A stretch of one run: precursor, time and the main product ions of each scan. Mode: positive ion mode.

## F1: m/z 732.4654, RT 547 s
ProductMz: 184.079 205.128 221.091 260.162 276.169 306.168 307.172 324.181 336.179 366.194 391.207 479.224 500.303 501.304 560.317 589.519 591.545 620.333 672.442 673.449 675.440 732.464
Height: 7 3 3 5 3 22 8 4 3 6 3 3 3 3 5 4 3 3 26 11 3 100

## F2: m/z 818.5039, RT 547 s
ProductMz: 184.073 301.301 314.176 332.185 336.146 349.194 392.204 487.235 497.357 517.421 563.356 646.356 699.455 706.419 734.405 735.434 758.478 759.482 785.551 815.513 815.568 818.501
Height: 36 5 6 6 5 5 9 5 6 5 6 13 5 5 8 6 25 16 5 6 5 100

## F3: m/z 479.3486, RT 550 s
ProductMz: 207.017 212.136 215.192 221.099 244.208 261.167 292.222 306.184 338.393 345.223 352.317 365.186 366.254 421.338 422.351 431.276 439.350 461.341 462.334 477.316 477.355 479.346
Height: 4 4 6 8 6 6 6 7 4 5 5 11 5 14 9 6 5 36 5 9 4 100

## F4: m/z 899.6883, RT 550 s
ProductMz: 419.226 439.355 440.366 441.371 461.340 463.350 478.252 479.351 480.358 547.267 575.266 589.233 605.232 606.232 607.255 609.271 625.267 661.302 662.305 885.542 886.552 897.745
Height: 11 100 14 15 68 11 16 67 28 35 83 11 16 17 34 13 30 79 20 28 22 10

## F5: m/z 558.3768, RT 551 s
ProductMz: 197.084 198.084 201.123 216.100 236.125 249.078 249.144 254.141 272.128 272.144 295.187 316.114 334.127 388.254 446.252 447.255 448.269 461.393 498.386 500.372 501.372 558.379
Height: 34 9 7 14 11 8 10 27 7 7 9 8 16 20 81 11 21 7 7 28 9 100

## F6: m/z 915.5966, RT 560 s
ProductMz: 259.169 260.172 503.260 547.228 551.266 552.269 553.269 638.270 638.438 639.282 640.277 823.640 824.633 831.578 885.547 886.542 894.720 895.713 897.585 898.589 912.744 913.743
Height: 100 18 3 4 36 19 5 6 3 24 8 3 3 3 3 3 3 3 3 3 6 3

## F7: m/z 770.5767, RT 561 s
ProductMz: 184.075 243.211 272.238 273.219 276.270 282.279 290.246 291.233 300.291 301.289 308.256 396.343 402.335 420.350 421.349 438.361 439.356 554.492 572.518 590.518 591.513 768.481
Height: 89 20 27 41 29 26 100 38 56 24 42 29 31 86 30 30 26 21 23 21 19 23

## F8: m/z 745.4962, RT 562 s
ProductMz: 169.081 184.073 197.087 241.073 341.303 380.232 491.347 513.331 551.372 580.351 601.523 603.536 604.535 605.535 635.443 663.494 685.481 686.475 687.491 743.470 743.602 745.501
Height: 15 32 18 16 18 17 21 17 19 16 15 45 24 17 19 44 98 81 16 32 14 100

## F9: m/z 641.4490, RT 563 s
ProductMz: 205.172 206.190 208.144 235.134 263.132 281.141 317.185 330.220 335.194 336.199 353.202 365.193 388.246 391.287 411.359 477.319 478.325 479.332 529.424 562.416 584.399 641.456
Height: 8 4 4 10 7 9 7 4 11 6 8 8 11 4 4 100 18 5 4 4 4 13

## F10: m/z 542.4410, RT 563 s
ProductMz: 182.130 184.984 202.160 207.172 215.103 303.170 350.972 351.387 380.394 453.284 456.351 483.413 496.319 506.371 507.418 508.378 509.346 511.316 524.297 524.429 525.433 540.551
Height: 12 10 11 11 10 10 9 11 10 10 14 12 14 10 25 13 12 12 9 100 41 11

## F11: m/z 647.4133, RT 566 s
ProductMz: 195.138 217.109 221.119 235.134 236.131 263.132 281.138 299.145 299.245 350.311 366.137 418.260 453.185 475.261 476.277 477.271 492.332 538.332 587.394 645.438 645.473 647.410
Height: 8 8 9 34 11 33 19 9 8 8 11 12 8 14 9 9 11 11 19 18 21 100

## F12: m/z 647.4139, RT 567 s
ProductMz: 177.048 187.097 201.095 229.143 235.134 236.140 263.133 281.138 282.148 288.125 299.154 324.142 380.210 411.339 535.284 538.330 586.415 587.394 588.396 617.447 645.464 647.418
Height: 14 11 12 12 18 18 37 31 33 14 21 16 15 11 17 13 12 17 14 11 39 100

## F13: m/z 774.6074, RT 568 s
ProductMz: 184.075 205.199 247.240 259.243 266.255 276.264 277.252 282.282 294.282 295.277 300.291 312.285 339.107 359.199 399.322 410.357 558.529 576.524 577.539 594.545 694.001 772.486
Height: 100 19 23 43 28 37 61 26 86 25 65 19 19 27 23 19 85 53 35 76 25 21

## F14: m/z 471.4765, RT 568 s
ProductMz: 180.182 192.058 207.210 208.121 215.183 223.172 235.241 275.153 299.223 305.182 319.270 378.266 391.318 419.453 452.435 457.376 469.387 469.474 471.471
Height: 3 3 5 6 5 4 4 2 3 3 4 3 4 3 3 2 100 4 5

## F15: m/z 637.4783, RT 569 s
ProductMz: 177.058 223.139 251.141 269.150 311.158 329.172 335.198 353.209 363.265 381.277 395.292 423.283 424.283 441.293 442.297 465.332 466.325 494.399 525.354 553.419 577.458 637.475
Height: 34 46 41 62 48 26 23 35 48 100 25 52 18 29 20 67 25 19 19 56 39 34

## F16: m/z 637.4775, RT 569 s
ProductMz: 177.054 223.141 269.146 283.163 307.199 311.161 329.166 335.268 353.208 363.263 381.272 395.284 423.285 424.288 441.297 465.331 466.335 553.418 577.452 578.460 635.450 637.471
Height: 24 66 100 24 24 43 23 17 58 58 98 23 66 23 29 48 29 40 24 29 18 32

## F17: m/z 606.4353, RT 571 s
ProductMz: 200.154 217.119 250.178 258.144 262.148 263.127 276.160 277.158 294.171 304.154 305.158 322.164 323.171 324.167 364.243 388.285 416.283 434.292 435.300 494.310 546.409 606.435
Height: 4 3 5 3 3 4 38 10 4 15 6 100 19 4 4 8 7 19 4 6 8 53

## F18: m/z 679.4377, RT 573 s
ProductMz: 193.083 223.089 229.088 237.078 239.096 240.095 257.100 283.183 296.154 313.170 386.328 395.170 505.276 507.314 565.289 567.302 617.400 619.419 620.417 621.452 677.418 679.442
Height: 16 8 8 28 36 14 19 8 8 11 8 10 11 9 13 9 12 14 8 7 56 100

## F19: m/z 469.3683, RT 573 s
ProductMz: 109.082 187.076 199.062 209.080 225.219 229.000 233.188 245.224 248.210 249.214 259.207 263.190 317.218 379.329 389.386 401.298 411.361 418.379 427.287 437.317 451.307 469.372
Height: 12 13 12 10 9 12 9 10 11 9 12 16 8 9 11 17 13 8 11 14 10 100

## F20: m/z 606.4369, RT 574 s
ProductMz: 170.155 190.045 207.126 224.087 247.123 260.157 262.143 276.157 277.158 304.150 305.155 322.165 323.167 369.332 379.299 416.282 423.359 434.286 435.295 546.428 591.499 604.424
Height: 5 6 6 5 6 6 8 38 6 38 6 100 28 5 5 6 16 29 10 14 6 6

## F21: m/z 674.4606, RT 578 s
ProductMz: 201.131 239.148 242.128 250.155 251.143 293.169 294.131 295.132 312.145 335.217 397.289 411.362 412.371 421.259 502.324 610.469 611.472 612.474 657.174 671.494 672.350 674.461
Height: 13 13 15 14 35 17 47 31 19 31 13 14 14 69 35 13 23 14 35 16 17 100

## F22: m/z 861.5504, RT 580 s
ProductMz: 267.123 415.175 416.179 417.178 471.237 472.241 473.236 527.300 528.303 529.306 563.225 564.231 581.239 582.241 583.361 619.290 620.294 675.348 676.359 731.416 732.420 861.548
Height: 4 100 27 3 81 24 3 70 24 4 26 8 11 6 6 15 6 15 5 13 6 14

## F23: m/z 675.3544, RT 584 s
ProductMz: 217.046 221.150 249.035 262.233 263.126 345.182 448.274 460.221 478.319 488.269 563.486 593.273 615.333 616.329 617.345 629.677 636.469 647.367 673.457 673.508 673.540 675.356
Height: 2 2 2 2 2 4 2 2 2 3 2 7 17 5 2 2 2 5 4 2 2 100

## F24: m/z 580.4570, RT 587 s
ProductMz: 190.122 192.137 208.130 209.115 216.102 218.115 220.095 228.180 236.128 239.078 246.118 262.106 264.122 265.124 266.133 273.148 283.134 285.128 313.272 314.291 353.314 355.228
Height: 24 32 7 6 6 21 14 4 18 4 6 27 100 11 6 4 5 5 5 5 5 5

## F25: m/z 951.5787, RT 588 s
ProductMz: 551.263 579.222 586.281 587.288 613.229 613.259 618.259 638.269 655.256 656.242 672.273 673.282 674.299 675.293 707.302 707.392 764.380 893.538 933.592 934.582 949.557 951.584
Height: 21 11 18 13 17 18 12 14 22 19 12 54 27 12 15 11 11 20 36 15 15 100

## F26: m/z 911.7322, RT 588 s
ProductMz: 339.285 417.306 477.398 551.260 578.527 597.495 599.506 600.503 615.500 616.505 618.528 671.526 781.594 782.606 815.640 823.633 893.725 907.559 908.531 909.580 909.726 911.734
Height: 19 19 16 17 20 18 28 16 20 21 17 16 100 52 19 26 22 20 15 22 20 79

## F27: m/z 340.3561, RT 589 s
ProductMz: 186.947 214.954 215.199 239.075 256.260 257.266 296.211 296.331 298.315 319.057 321.305 338.346 340.354
Height: 7 6 3 7 58 11 6 6 8 10 12 12 100

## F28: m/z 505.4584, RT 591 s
ProductMz: 195.135 217.094 286.156 321.252 322.836 324.404 381.805 391.253 426.794 444.417 445.422 466.334 478.354 502.373 502.814 503.201 503.287 503.398 503.438 505.454
Height: 8 7 4 9 5 4 8 8 5 3 8 4 3 7 5 5 8 15 5 100

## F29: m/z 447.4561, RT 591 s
ProductMz: 181.096 189.159 203.177 207.195 214.986 229.156 251.126 262.145 265.191 336.219 393.370 403.357 414.337 426.398 443.855 444.422 445.246 445.306 445.356 445.420
Height: 14 16 9 11 12 10 13 18 14 9 12 19 14 7 6 100 18 16 21 87

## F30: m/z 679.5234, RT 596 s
ProductMz: 251.143 252.161 261.184 279.137 280.138 306.132 353.207 363.270 391.259 392.272 409.273 437.332 465.332 493.387 521.392 522.385 567.396 595.470 621.437 676.077 677.367 677.433
Height: 7 7 6 20 13 6 10 11 100 22 13 11 21 8 32 9 11 18 6 6 6 10

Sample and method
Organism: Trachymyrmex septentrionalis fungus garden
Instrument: maXis
Sample: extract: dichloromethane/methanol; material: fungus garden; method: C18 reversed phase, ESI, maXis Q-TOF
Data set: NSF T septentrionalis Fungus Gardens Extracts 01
